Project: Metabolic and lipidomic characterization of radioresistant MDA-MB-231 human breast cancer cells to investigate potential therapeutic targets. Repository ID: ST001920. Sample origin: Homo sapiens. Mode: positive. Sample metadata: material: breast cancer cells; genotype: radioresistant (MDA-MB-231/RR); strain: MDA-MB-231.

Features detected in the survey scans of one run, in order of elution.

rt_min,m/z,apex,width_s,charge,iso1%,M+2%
1.45,582.5,1.8e4,1,-,-,-
1.45,718.1,1.7e4,5,-,-,-
1.46,819.4,3.4e4,3,-,-,-
1.46,822.4,3.3e4,3,-,-,-
1.46,800.1,2.9e4,4,-,-,-
1.46,895.5,2.5e4,3,-,-,-
1.46,784.5,2.4e4,2,1,65,-
1.46,732.4,2.3e4,2,-,-,-
1.46,684.2,2.3e4,3,-,-,-
1.46,707.9,2.1e4,2,-,-,-
1.46,798.9,2.1e4,3,-,-,-
1.46,809.3,1.9e4,3,-,-,-
1.46,831.9,1.9e4,1,-,-,-
1.46,985.1,1.9e4,1,-,-,-
1.46,783.5,1.8e4,3,-,-,-
1.46,759.8,1.8e4,1,-,-,-
1.46,660.5,1.8e4,3,-,-,-
1.46,607.3,1.7e4,2,-,-,-
1.46,799.7,2.6e4,2,-,-,-
1.46,797.4,2.5e4,2,-,-,-
1.46,814.7,2.3e4,3,-,-,-
1.46,703.5,2.3e4,5,1,68,-
1.46,758.6,2.2e4,1,-,-,-
1.46,797.6,2.1e4,3,-,-,-
1.46,782.3,2.0e4,2,-,-,-
1.46,758.0,1.8e4,1,-,-,-
1.46,706.3,1.8e4,6,-,-,-
1.46,796.7,1.7e4,2,-,-,-
1.46,632.5,3.0e4,3,-,-,-
1.46,596.5,2.6e4,5,-,-,-
1.46,634.2,2.4e4,4,1,57,-
1.46,591.6,2.3e4,2,-,-,-
1.46,578.8,2.3e4,2,-,-,-
1.46,622.3,2.2e4,4,-,-,-
1.46,648.7,2.0e4,2,-,-,-
1.46,603.0,2.0e4,2,-,-,-
1.46,605.7,1.9e4,4,-,-,-
1.46,662.7,1.9e4,3,-,-,-
1.46,665.0,1.7e4,3,-,-,-
1.46,659.5,1.7e4,4,-,-,-
1.46,592.2,1.7e4,1,-,-,-
1.47,824.7,3.4e4,2,1,59,-
1.47,595.3,3.4e4,3,-,-,-
1.47,615.7,3.4e4,3,-,-,-
1.47,631.3,3.3e4,2,-,-,-
1.47,645.0,3.2e4,1,-,-,-
1.47,598.7,3.2e4,2,1,38,-
1.47,607.0,3.1e4,2,-,-,-
1.47,608.0,3.1e4,2,-,-,-
1.47,646.9,3.0e4,3,1,40,-
1.47,608.2,3.0e4,2,-,-,-
1.47,822.7,3.0e4,4,-,-,-
1.47,607.6,3.0e4,1,-,-,-
1.47,598.5,3.0e4,2,1,41,-
1.47,594.4,3.0e4,2,-,-,-
1.47,626.1,2.9e4,2,-,-,-
1.47,578.1,2.9e4,1,-,-,-
1.47,633.2,2.9e4,2,-,-,-
1.47,597.9,2.9e4,2,-,-,-
1.47,816.2,2.9e4,3,-,-,-
1.47,579.0,2.8e4,3,-,-,-
1.47,590.7,2.8e4,2,-,-,-
1.47,896.1,2.8e4,3,-,-,-
1.47,895.2,2.8e4,3,-,-,-
1.47,785.8,2.8e4,4,-,-,-
1.47,576.9,2.8e4,3,-,-,-
1.47,601.1,2.7e4,3,-,-,-
1.47,624.2,2.7e4,3,-,-,-
1.47,578.4,2.7e4,3,-,-,-
1.47,625.5,2.7e4,2,-,-,-
1.47,600.7,2.7e4,4,-,-,-
1.47,598.2,2.7e4,3,-,-,-
1.47,600.1,2.6e4,1,-,-,-
1.47,822.1,2.6e4,3,-,-,-
1.47,782.7,2.6e4,1,-,-,-
1.47,641.9,2.5e4,2,-,-,-
1.47,623.9,2.5e4,2,-,-,-
1.47,799.3,2.5e4,2,-,-,-
1.47,606.5,2.5e4,2,-,-,-
1.47,593.3,2.5e4,3,-,-,-
1.47,896.7,2.5e4,2,-,-,-
1.47,642.9,2.4e4,4,-,-,-
1.47,797.0,2.4e4,2,-,-,-
1.47,641.3,2.4e4,1,-,-,-
1.47,686.7,2.4e4,3,-,-,-
1.47,630.0,2.4e4,2,-,-,-
1.47,601.4,2.4e4,4,-,-,-
1.47,654.9,2.3e4,1,-,-,-
1.47,1036.9,2.3e4,4,-,-,-
1.47,709.1,2.3e4,3,-,-,-
1.47,733.7,2.3e4,3,-,-,-
1.47,576.6,2.3e4,3,-,-,-
1.47,645.9,2.3e4,3,-,-,-
1.47,710.3,2.3e4,3,1,67,-
1.47,579.3,2.3e4,2,-,-,-
1.47,623.2,2.3e4,1,-,-,-
1.47,810.5,2.2e4,2,-,-,-
1.47,687.8,2.2e4,2,1,66,-
1.47,586.8,2.2e4,3,1,52,-
1.47,645.5,2.2e4,2,-,-,-
1.47,796.2,2.2e4,3,-,-,-
1.47,798.4,2.1e4,2,-,-,-
1.47,646.5,2.1e4,2,-,-,-
1.47,639.9,2.1e4,2,-,-,-
1.47,620.8,2.1e4,3,-,-,-
1.47,640.4,2.1e4,4,-,-,-
1.47,644.4,2.1e4,4,-,-,-
1.47,685.8,2.1e4,2,-,-,-
1.47,709.5,2.1e4,3,1,59,-
1.47,604.8,2.1e4,4,-,-,-
1.47,642.5,2.0e4,2,-,-,-
1.47,577.4,2.0e4,3,-,-,-
1.47,835.0,2.0e4,3,-,-,-
1.47,639.5,2.0e4,2,-,-,-
1.47,795.7,2.0e4,1,-,-,-
1.47,628.3,2.0e4,3,-,-,-
1.47,734.6,2.0e4,3,-,-,-
1.47,577.8,2.0e4,3,-,-,-
1.47,601.8,2.0e4,4,-,-,-
1.47,1034.8,1.9e4,3,1,90,-
1.47,618.0,1.9e4,3,-,-,-
1.47,596.7,1.9e4,8,-,-,-
1.47,831.7,1.9e4,1,-,-,-
1.47,597.4,1.9e4,3,-,-,-
1.47,836.0,1.9e4,2,1,70,-
1.47,815.3,1.9e4,2,-,-,-
1.47,591.9,1.8e4,2,-,-,-
1.47,597.0,1.8e4,5,-,-,-
1.47,583.3,1.8e4,3,-,-,-
1.47,809.6,1.8e4,3,-,-,-
1.47,827.0,1.8e4,4,-,-,-
1.47,708.8,1.8e4,2,-,-,-
1.47,705.0,1.8e4,4,-,-,-
1.47,622.6,1.8e4,2,-,-,-
1.47,775.5,1.8e4,3,-,-,-
1.47,725.3,1.7e4,4,-,-,-
1.47,841.9,1.7e4,2,-,-,-
1.47,647.2,1.7e4,2,-,-,-
1.47,684.9,1.7e4,3,-,-,-
1.47,588.8,1.7e4,4,-,-,-
1.47,835.6,1.7e4,3,-,-,-
1.47,1168.3,1.7e4,3,-,-,-
1.47,685.2,1.7e4,3,-,-,-
1.47,759.5,1.6e4,3,-,-,-
1.47,647.7,1.6e4,2,-,-,-
1.47,650.7,1.6e4,5,-,-,-
1.47,817.6,3.4e4,3,-,-,-
1.47,820.5,3.2e4,3,1,72,-
1.47,609.6,3.1e4,3,-,-,-
1.47,832.5,3.1e4,3,-,-,-
1.47,825.0,3.1e4,3,1,65,-
1.47,789.3,2.9e4,4,-,-,-
1.47,815.0,2.8e4,3,-,-,-
1.47,816.6,2.8e4,3,-,-,-
1.47,833.7,2.7e4,4,-,-,-
1.47,759.1,2.7e4,3,-,-,-
1.47,805.5,2.7e4,2,1,82,-
1.47,833.0,2.6e4,3,-,-,-
1.47,825.4,2.6e4,3,-,-,-
1.47,686.2,2.6e4,3,-,-,-
1.47,762.5,2.6e4,3,1,68,-
1.47,720.4,2.6e4,3,-,-,-
1.47,1014.0,2.6e4,3,1,62,-
1.47,806.0,2.5e4,3,-,-,-
1.47,768.5,2.5e4,2,-,-,-
1.47,784.7,2.5e4,3,-,-,-
1.47,584.6,2.3e4,3,-,-,-
1.47,785.0,2.2e4,3,-,-,-
1.47,828.8,2.2e4,3,-,-,-
1.47,808.9,2.1e4,2,-,-,-
1.47,832.1,2.1e4,3,-,-,-
1.47,792.3,2.0e4,2,-,-,-
1.47,579.9,2.0e4,3,-,-,-
1.47,719.6,1.9e4,3,-,-,-
1.47,1030.4,1.8e4,2,-,-,-
1.47,791.3,1.8e4,2,-,-,-
1.47,785.4,1.7e4,3,-,-,-
1.47,734.3,1.7e4,4,1,63,-
1.47,1015.5,1.6e4,2,-,-,-
1.54,616.7,2.4e4,3,-,-,-
1.54,618.8,2.0e4,1,-,-,-
1.54,506.6,3.2e4,3,1,41,-
1.54,819.1,3.2e4,3,1,48,-
1.54,614.7,2.6e4,3,-,-,-
1.54,804.9,2.4e4,3,-,-,-
1.54,822.8,2.1e4,3,-,-,-
1.54,592.5,2.1e4,4,-,-,-
1.54,612.9,2.0e4,3,-,-,-
1.54,816.9,2.0e4,3,-,-,-
1.54,804.5,2.0e4,3,-,-,-
1.54,610.0,2.0e4,1,-,-,-
1.54,624.4,1.9e4,4,-,-,-
1.54,1013.3,1.9e4,3,1,54,-
1.54,584.7,1.8e4,1,-,-,-
1.54,625.7,1.8e4,4,-,-,-
1.54,590.8,1.8e4,3,-,-,-
1.54,818.1,1.8e4,5,-,-,-
1.54,579.3,1.6e4,3,-,-,-
1.54,632.9,1.6e4,3,-,-,-
1.54,818.6,2.5e4,4,-,-,-
1.54,607.1,2.1e4,5,-,-,-
1.59,798.8,3.3e4,1,1,80,-
1.59,895.1,2.9e4,1,-,-,-
1.59,895.5,2.9e4,1,-,-,-
1.59,626.7,2.7e4,5,-,-,-
1.59,834.0,2.6e4,2,-,-,-
1.59,808.8,2.5e4,2,-,-,-
1.59,707.9,2.5e4,5,-,-,-
1.59,1069.6,2.4e4,1,1,60,-
1.59,627.6,2.2e4,1,-,-,-
1.59,836.5,2.2e4,1,1,75,-
1.59,608.3,2.0e4,1,-,-,-
1.59,776.4,2.0e4,2,-,-,-
1.59,626.3,1.8e4,1,-,-,-
1.59,797.5,1.8e4,5,-,-,-
1.59,709.3,1.7e4,2,-,-,-
1.59,796.6,1.7e4,4,-,-,-
1.59,812.7,1.7e4,5,-,-,-
1.59,703.4,1.6e4,4,-,-,-
1.60,608.8,3.4e4,5,1,58,-
1.60,612.8,3.3e4,1,-,-,-
1.60,733.3,3.2e4,1,-,-,-
1.60,814.8,3.0e4,4,1,70,-
1.60,598.5,2.9e4,1,1,50,-
1.60,810.6,2.9e4,1,1,59,-
1.60,1007.2,2.9e4,1,-,-,-
1.60,593.3,2.9e4,4,-,-,-
1.60,832.8,2.9e4,4,1,69,-
1.60,758.9,2.8e4,2,-,-,-
1.60,611.2,2.8e4,1,-,-,-
1.60,618.2,2.8e4,2,-,-,-
1.60,784.8,2.8e4,5,-,-,-
1.60,762.5,2.7e4,5,-,-,-
1.60,799.6,2.7e4,1,-,-,-
1.60,815.1,2.7e4,1,-,-,-
1.60,611.5,2.7e4,1,-,-,-
1.60,816.0,2.7e4,2,-,-,-
1.60,822.3,2.7e4,2,-,-,-
1.60,821.9,2.7e4,2,-,-,-
1.60,790.2,2.6e4,2,-,-,-
1.60,1036.4,2.6e4,4,1,61,-
1.60,985.7,2.6e4,4,-,-,-
1.60,614.4,2.5e4,2,-,-,-
1.60,1034.1,2.5e4,4,1,75,-
1.60,600.5,2.5e4,1,-,-,-
1.60,616.9,2.4e4,5,-,-,-
1.60,816.4,2.4e4,1,-,-,-
1.60,632.8,2.3e4,2,-,-,-
1.60,648.9,2.3e4,2,-,-,-
1.60,827.4,2.3e4,2,1,49,-
1.60,595.4,2.3e4,1,1,62,-
1.60,590.6,2.3e4,1,1,54,-
1.60,598.8,2.2e4,1,-,-,-
1.60,1042.0,2.2e4,1,1,103,-
1.60,1008.6,2.2e4,0,-,-,-
1.60,624.9,2.2e4,1,-,-,-
1.60,630.6,2.2e4,1,-,-,-
1.60,796.3,2.1e4,1,-,-,-
1.60,627.2,2.1e4,2,-,-,-
1.60,796.9,2.1e4,4,-,-,-
1.60,641.0,2.1e4,1,1,51,-
1.60,599.9,2.0e4,1,-,-,-
1.60,606.8,2.0e4,4,-,-,-
1.60,814.5,2.0e4,1,-,-,-
1.60,706.5,2.0e4,1,-,-,-
1.60,612.4,1.9e4,1,-,-,-
1.60,1086.5,1.9e4,1,-,-,-
1.60,583.2,1.9e4,1,-,-,-
1.60,960.1,1.9e4,4,-,-,-
1.60,607.8,1.9e4,1,-,-,-
1.60,1070.2,1.9e4,2,-,-,-
1.60,841.6,1.9e4,1,-,-,-
1.60,854.6,1.9e4,1,-,-,-
1.60,701.6,1.8e4,2,1,69,-
1.60,1168.3,1.8e4,1,1,104,-
1.60,645.0,1.7e4,5,-,-,-
1.60,838.1,1.7e4,1,-,-,-
1.60,596.5,1.7e4,1,-,-,-
1.60,640.5,1.7e4,2,-,-,-
1.60,484.8,1.7e4,2,-,-,-
1.60,687.5,1.7e4,1,-,-,-
1.60,826.8,1.7e4,0,-,-,-
1.60,1054.3,1.6e4,1,1,98,-
1.60,562.9,3.4e4,0,1,43,-
1.60,609.9,3.2e4,1,-,-,-
1.60,840.8,3.1e4,1,1,54,-
1.60,585.9,3.1e4,1,-,-,-
1.60,834.7,3.0e4,1,1,63,-
1.60,1035.8,2.9e4,1,1,86,-
1.60,609.1,2.9e4,5,-,-,-
1.60,834.4,2.8e4,1,1,67,-
1.60,532.3,2.7e4,1,-,-,-
1.60,1034.6,2.6e4,1,1,85,-
1.60,587.2,2.5e4,1,-,-,-
1.60,627.0,2.5e4,5,-,-,-
1.60,746.6,2.5e4,1,1,67,-
1.60,811.0,2.4e4,1,1,70,-
1.60,822.1,2.4e4,1,-,-,-
1.60,616.7,2.4e4,1,-,-,-
1.60,576.8,2.4e4,1,-,-,-
1.60,598.2,2.3e4,2,-,-,-
1.60,831.9,2.3e4,1,1,84,-
1.60,809.2,2.2e4,2,-,-,-
1.60,613.3,2.2e4,2,-,-,-
1.60,703.6,2.2e4,2,-,-,-
1.60,630.9,2.1e4,2,-,-,-
1.60,647.1,2.1e4,4,-,-,-
1.60,607.5,2.0e4,1,-,-,-
1.60,578.0,2.0e4,2,-,-,-
1.60,754.5,2.0e4,2,-,-,-
1.60,687.0,1.9e4,1,-,-,-
1.60,619.0,1.9e4,2,-,-,-
1.60,684.2,1.9e4,5,-,-,-
1.60,782.2,1.9e4,1,-,-,-
1.60,634.3,1.8e4,1,-,-,-
1.60,986.3,1.8e4,1,-,-,-
1.60,704.6,1.8e4,2,-,-,-
1.60,840.0,1.7e4,1,-,-,-
1.60,796.0,1.7e4,4,-,-,-
1.60,750.3,1.7e4,1,-,-,-
1.60,827.7,1.7e4,1,1,66,-
1.60,575.9,1.7e4,1,-,-,-
1.60,854.2,1.7e4,1,-,-,-
1.60,628.5,1.7e4,5,-,-,-
1.60,720.7,1.7e4,1,-,-,-
1.60,577.6,1.7e4,2,-,-,-
1.60,918.5,1.7e4,1,-,-,-
1.60,794.5,1.7e4,4,-,-,-
1.60,730.7,1.6e4,1,1,74,-
1.60,849.3,1.6e4,1,-,-,-
1.60,768.5,1.6e4,4,1,78,-
1.60,817.0,3.4e4,1,-,-,-
1.60,578.9,3.3e4,1,1,53,-
1.60,785.8,3.2e4,4,-,-,-
1.60,758.7,3.1e4,4,-,-,-
1.60,610.6,3.0e4,1,-,-,-
1.60,1008.9,2.9e4,1,-,-,-
1.60,600.8,2.9e4,1,1,58,-
1.60,593.0,2.9e4,2,-,-,-
1.60,594.4,2.8e4,1,-,-,-
1.60,821.1,2.8e4,1,-,-,-
1.60,832.5,2.7e4,4,1,73,-
1.60,817.2,2.6e4,1,-,-,-
1.60,613.1,2.6e4,4,-,-,-
1.60,808.5,2.5e4,4,-,-,-
1.60,896.7,2.5e4,1,1,64,-
1.60,1071.7,2.5e4,1,1,56,-
1.60,785.5,2.4e4,1,-,-,-
1.60,823.5,2.4e4,2,-,-,-
1.60,579.2,2.4e4,1,-,-,-
1.60,631.5,2.3e4,2,-,-,-
1.60,587.5,2.3e4,1,-,-,-
1.60,593.6,2.3e4,1,-,-,-
1.60,1034.3,2.3e4,1,1,95,-
1.60,774.7,2.3e4,1,1,78,-
1.60,783.6,2.3e4,1,-,-,-
1.60,622.9,2.3e4,2,1,64,-
1.60,599.1,2.2e4,1,-,-,-
1.60,1041.6,2.2e4,1,1,103,-
1.60,797.1,2.2e4,1,-,-,-
1.60,985.0,2.2e4,4,1,75,-
1.60,840.5,2.2e4,5,-,-,-
1.60,601.2,2.2e4,1,-,-,-
1.60,831.4,2.1e4,1,-,-,-
1.60,774.5,2.0e4,1,-,-,-
1.60,611.9,2.0e4,2,-,-,-
1.60,591.3,2.0e4,1,-,-,-
1.60,685.1,2.0e4,4,-,-,-
1.60,720.3,2.0e4,2,-,-,-
1.60,631.1,2.0e4,1,-,-,-
1.60,584.3,2.0e4,1,-,-,-
1.60,648.5,1.9e4,2,-,-,-
1.60,763.0,1.9e4,5,-,-,-
1.60,646.8,1.9e4,1,-,-,-
1.60,772.8,1.9e4,5,-,-,-
1.60,687.9,1.9e4,1,1,66,-
1.60,703.0,1.9e4,2,-,-,-
1.60,1094.3,1.8e4,2,-,-,-
1.60,641.3,1.8e4,1,-,-,-
1.60,850.3,1.8e4,2,-,-,-
1.60,757.9,1.8e4,2,-,-,-
1.60,693.2,1.8e4,1,-,-,-
1.60,793.3,1.8e4,1,-,-,-
1.60,840.3,1.8e4,1,-,-,-
1.60,706.2,1.8e4,6,-,-,-
1.60,657.0,1.8e4,2,-,-,-
1.60,721.5,1.7e4,1,-,-,-
1.60,1087.1,1.7e4,1,1,80,-
1.60,1054.7,1.7e4,2,1,95,-
1.60,794.8,1.7e4,8,-,-,-
1.60,576.1,1.7e4,2,-,-,-
1.60,830.9,1.6e4,5,-,-,-
1.60,704.3,1.6e4,1,-,-,-
1.60,1068.6,1.6e4,1,-,-,-
1.60,633.9,1.6e4,2,-,-,-
1.60,611.0,3.3e4,5,1,61,-
1.60,759.7,3.2e4,1,-,-,-
1.60,1037.1,3.2e4,1,1,47,-
1.60,817.8,3.2e4,1,-,-,-
1.60,806.0,3.0e4,2,1,75,-
